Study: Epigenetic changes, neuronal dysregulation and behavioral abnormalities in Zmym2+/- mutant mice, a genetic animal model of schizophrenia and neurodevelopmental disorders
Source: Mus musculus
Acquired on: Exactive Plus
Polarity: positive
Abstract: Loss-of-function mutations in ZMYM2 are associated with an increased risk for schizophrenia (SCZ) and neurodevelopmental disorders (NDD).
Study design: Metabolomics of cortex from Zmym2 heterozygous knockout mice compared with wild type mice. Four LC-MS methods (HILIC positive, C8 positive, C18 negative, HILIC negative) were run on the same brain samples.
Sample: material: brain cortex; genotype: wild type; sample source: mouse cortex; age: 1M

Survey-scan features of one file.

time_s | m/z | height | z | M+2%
600 | 892.686 | 2.0e5 | 1 | -
600 | 690.638 | 1.4e5 | 1 | -
600 | 632.635 | 1.8e5 | 1 | -
600 | 896.652 | 8.4e4 | 1 | -
600 | 672.628 | 7.2e4 | - | -
601 | 802.667 | 5.8e5 | 1 | 14
601 | 668.656 | 3.5e5 | 1 | -
601 | 843.741 | 3.5e5 | 1 | 17
601 | 800.655 | 3.2e5 | 1 | -
601 | 650.646 | 2.8e5 | 1 | -
601 | 803.574 | 2.1e5 | 1 | -
601 | 870.558 | 8.4e4 | - | -
601 | 902.670 | 1.5e5 | 1 | -
601 | 796.555 | 8.8e4 | - | -
601 | 526.412 | 7.4e4 | - | -
601 | 919.660 | 1.8e5 | 1 | -
602 | 621.630 | 1.2e5 | 1 | -
602 | 858.686 | 7.6e4 | - | -
602 | 653.549 | 1.0e5 | - | -
602 | 894.696 | 7.5e4 | 1 | -
603 | 856.680 | 3.9e5 | 1 | -
603 | 860.696 | 7.0e5 | 1 | 19
603 | 636.630 | 4.0e5 | 1 | 11
603 | 840.647 | 1.7e5 | - | -
603 | 688.623 | 1.4e5 | - | -
603 | 587.547 | 1.3e5 | - | -
603 | 848.274 | 9.3e4 | - | -
603 | 938.287 | 7.8e4 | - | -
603 | 839.718 | 1.7e5 | 1 | -
603 | 772.666 | 1.1e5 | 1 | -
604 | 658.612 | 3.6e5 | 1 | -
604 | 591.497 | 1.2e5 | - | -
604 | 666.641 | 1.0e5 | 1 | -
604 | 939.288 | 7.8e4 | 1 | -
604 | 676.661 | 7.4e4 | - | -
604 | 685.414 | 5.1e5 | 1 | 15
604 | 669.442 | 2.1e5 | 1 | -
604 | 821.647 | 2.1e5 | 1 | 22
604 | 618.619 | 1.3e5 | 1 | -
604 | 841.652 | 7.4e4 | - | -
